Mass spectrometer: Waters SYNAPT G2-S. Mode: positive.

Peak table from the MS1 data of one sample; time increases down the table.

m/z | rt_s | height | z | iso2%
247.163 | 552 | 2.9e2 | - | -
374.119 | 552 | 2.8e2 | - | -
332.184 | 553 | 4.2e2 | - | -
388.076 | 553 | 3.3e2 | - | -
801.238 | 553 | 3.2e2 | - | -
237.071 | 553 | 3.0e2 | - | -
332.354 | 553 | 3.0e2 | - | -
243.129 | 553 | 2.8e2 | - | -
556.235 | 553 | 2.8e2 | - | -
356.065 | 553 | 2.8e2 | - | -
375.207 | 554 | 3.3e2 | - | -
359.236 | 554 | 3.3e2 | - | -
637.296 | 554 | 3.0e2 | - | -
291.065 | 555 | 2.8e2 | - | -
282.091 | 556 | 5.7e2 | - | -
333.054 | 556 | 4.4e2 | - | -
311.163 | 556 | 3.7e2 | - | -
413.259 | 556 | 3.6e2 | - | -
550.245 | 556 | 3.5e2 | - | -
228.102 | 556 | 2.9e2 | - | -
674.307 | 557 | 3.7e2 | - | -
384.101 | 557 | 2.9e2 | - | -
210.071 | 558 | 5.6e2 | - | -
294.069 | 558 | 5.5e2 | - | -
580.288 | 558 | 3.8e2 | - | -
347.308 | 558 | 3.8e2 | - | -
588.202 | 558 | 3.7e2 | - | -
400.078 | 558 | 3.6e2 | - | -
374.334 | 558 | 3.5e2 | - | -
332.303 | 558 | 3.4e2 | - | -
466.225 | 558 | 2.8e2 | - | -
401.210 | 559 | 4.9e2 | - | -
253.044 | 559 | 3.3e2 | - | -
181.105 | 559 | 2.8e2 | - | -
349.134 | 559 | 2.8e2 | - | -
417.106 | 561 | 5.3e2 | - | -
837.228 | 561 | 5.2e2 | - | -
431.152 | 561 | 4.9e2 | - | -
324.176 | 561 | 4.3e2 | - | -
644.486 | 561 | 3.9e2 | - | -
603.270 | 561 | 3.8e2 | - | -
246.076 | 561 | 3.6e2 | - | -
114.090 | 561 | 3.4e2 | - | -
479.209 | 562 | 5.8e2 | - | -
666.575 | 562 | 5.6e2 | - | -
152.068 | 562 | 5.5e2 | - | -
258.076 | 562 | 5.4e2 | - | -
277.114 | 562 | 5.1e2 | - | -
252.121 | 562 | 5.1e2 | - | -
461.198 | 562 | 5.0e2 | - | -
351.150 | 562 | 4.9e2 | - | -
170.079 | 562 | 4.8e2 | - | -
311.129 | 562 | 4.6e2 | - | -
268.259 | 562 | 4.5e2 | - | -
559.233 | 562 | 4.3e2 | - | -
294.138 | 562 | 4.3e2 | - | -
407.331 | 562 | 4.3e2 | - | -
305.111 | 562 | 3.9e2 | - | -
489.310 | 562 | 3.5e2 | - | -
308.183 | 562 | 2.9e2 | - | -
706.315 | 562 | 2.8e2 | - | -
792.659 | 563 | 5.3e2 | - | -
196.866 | 563 | 5.1e2 | - | -
296.289 | 563 | 5.1e2 | - | -
116.069 | 563 | 4.9e2 | - | -
167.068 | 563 | 4.9e2 | - | -
738.616 | 563 | 4.5e2 | - | -
356.111 | 563 | 4.3e2 | - | -
191.071 | 563 | 3.8e2 | - | -
275.089 | 563 | 3.8e2 | - | -
343.291 | 563 | 3.6e2 | - | -
239.088 | 563 | 3.6e2 | - | -
198.109 | 563 | 3.3e2 | - | -
118.063 | 563 | 3.0e2 | - | -
251.037 | 563 | 3.0e2 | - | -
366.151 | 563 | 2.8e2 | - | -
133.084 | 563 | 2.8e2 | - | -
488.198 | 564 | 5.8e2 | - | -
225.120 | 564 | 5.5e2 | - | -
328.115 | 564 | 5.3e2 | - | -
772.339 | 564 | 5.2e2 | - | -
306.302 | 564 | 4.9e2 | - | -
233.044 | 564 | 4.7e2 | - | -
172.040 | 564 | 4.7e2 | - | -
316.117 | 564 | 4.7e2 | - | -
197.078 | 564 | 4.7e2 | - | -
295.171 | 564 | 4.6e2 | - | -
310.198 | 564 | 4.0e2 | - | -
381.169 | 564 | 3.6e2 | - | -
294.141 | 564 | 3.4e2 | - | -
444.169 | 564 | 3.4e2 | - | -
146.080 | 564 | 3.2e2 | - | -
268.100 | 564 | 3.2e2 | - | -
227.001 | 564 | 2.9e2 | - | -
212.090 | 564 | 2.8e2 | - | -
397.136 | 565 | 5.2e2 | - | -
260.090 | 565 | 5.2e2 | - | -
200.089 | 565 | 5.0e2 | - | -
199.178 | 565 | 3.3e2 | - | -
528.506 | 565 | 3.3e2 | - | -
454.152 | 566 | 5.3e2 | - | -
190.142 | 566 | 4.4e2 | - | -
229.045 | 566 | 4.0e2 | - | -
701.305 | 566 | 3.6e2 | - | -
365.105 | 566 | 3.5e2 | - | -
363.366 | 566 | 3.4e2 | - | -
212.840 | 566 | 3.0e2 | - | -
763.210 | 568 | 5.1e2 | - | -
217.102 | 568 | 5.0e2 | - | -
455.139 | 568 | 3.7e2 | - | -
843.371 | 568 | 3.4e2 | - | -
341.013 | 568 | 3.4e2 | - | -
318.093 | 568 | 3.2e2 | - | -
689.190 | 568 | 2.8e2 | - | -
416.106 | 569 | 4.7e2 | - | -
389.109 | 570 | 4.1e2 | - | -
351.087 | 570 | 4.0e2 | - | -
614.168 | 570 | 3.1e2 | - | -
472.163 | 571 | 4.1e2 | - | -
615.198 | 571 | 2.9e2 | - | -
276.106 | 573 | 5.3e2 | - | -
490.154 | 573 | 2.9e2 | - | -
195.120 | 573 | 2.9e2 | - | -
422.464 | 576 | 3.1e2 | - | -
311.168 | 577 | 3.6e2 | - | -
572.229 | 577 | 3.6e2 | - | -
765.634 | 577 | 3.0e2 | - | -
354.280 | 579 | 4.7e2 | - | -
415.030 | 579 | 3.7e2 | - | -
347.310 | 579 | 2.9e2 | - | -
837.218 | 579 | 2.8e2 | - | -
615.393 | 579 | 2.8e2 | - | -
160.899 | 579 | 2.7e2 | - | -
836.233 | 580 | 4.5e2 | - | -
462.186 | 580 | 3.1e2 | - | -
363.305 | 580 | 3.1e2 | - | -
415.074 | 581 | 3.7e2 | - | -
404.089 | 582 | 5.8e2 | - | -
361.118 | 582 | 5.2e2 | - | -
603.271 | 582 | 3.9e2 | - | -
333.058 | 582 | 3.2e2 | - | -
170.127 | 583 | 4.8e2 | - | -
448.129 | 583 | 3.4e2 | - | -
614.167 | 583 | 3.3e2 | - | -
472.169 | 583 | 3.0e2 | - | -
350.195 | 583 | 2.9e2 | - | -
240.231 | 583 | 2.8e2 | - | -
517.170 | 583 | 2.7e2 | - | -
630.270 | 585 | 4.4e2 | - | -
252.121 | 585 | 3.1e2 | - | -
763.208 | 586 | 4.7e2 | - | -
474.129 | 586 | 3.9e2 | - | -
475.128 | 586 | 3.7e2 | - | -
346.200 | 586 | 3.4e2 | - | -
304.080 | 586 | 2.9e2 | - | -
488.140 | 587 | 3.7e2 | - | -
429.087 | 587 | 3.6e2 | - | -
377.099 | 587 | 3.2e2 | - | -
333.112 | 587 | 2.8e2 | - | -
345.093 | 588 | 5.3e2 | - | -
373.066 | 588 | 4.5e2 | - | -
349.323 | 588 | 3.6e2 | - | -
307.038 | 588 | 2.8e2 | - | -
290.098 | 589 | 3.0e2 | - | -
283.084 | 590 | 5.1e2 | - | -
800.237 | 590 | 3.7e2 | - | -
253.116 | 590 | 3.5e2 | - | -
444.171 | 590 | 3.2e2 | - | -
228.102 | 590 | 3.2e2 | - | -
745.342 | 590 | 3.2e2 | - | -
305.057 | 590 | 3.0e2 | - | -
329.102 | 591 | 3.7e2 | - | -
429.081 | 591 | 2.9e2 | - | -
236.087 | 592 | 4.1e2 | - | -
338.160 | 592 | 3.9e2 | - | -
286.306 | 592 | 3.6e2 | - | -
506.208 | 592 | 3.2e2 | - | -
812.332 | 592 | 2.9e2 | - | -
485.199 | 592 | 2.8e2 | - | -
332.303 | 593 | 3.4e2 | - | -
208.095 | 593 | 3.0e2 | - | -
328.115 | 593 | 2.8e2 | - | -
222.072 | 594 | 3.3e2 | - | -
837.227 | 595 | 4.6e2 | - | -
572.220 | 595 | 3.1e2 | - | -
290.135 | 595 | 2.7e2 | - | -
773.346 | 596 | 3.0e2 | - | -
269.302 | 596 | 2.8e2 | - | -
169.046 | 596 | 2.8e2 | - | -
686.234 | 596 | 2.8e2 | - | -
472.443 | 596 | 2.7e2 | - | -
455.141 | 597 | 3.5e2 | - | -
415.164 | 597 | 2.8e2 | - | -
303.100 | 599 | 5.4e2 | - | -
303.082 | 599 | 5.0e2 | - | -
458.154 | 599 | 3.4e2 | - | -
349.132 | 599 | 3.3e2 | - | -
361.067 | 600 | 5.2e2 | - | -
333.059 | 600 | 4.1e2 | - | -
470.134 | 600 | 3.9e2 | - | -
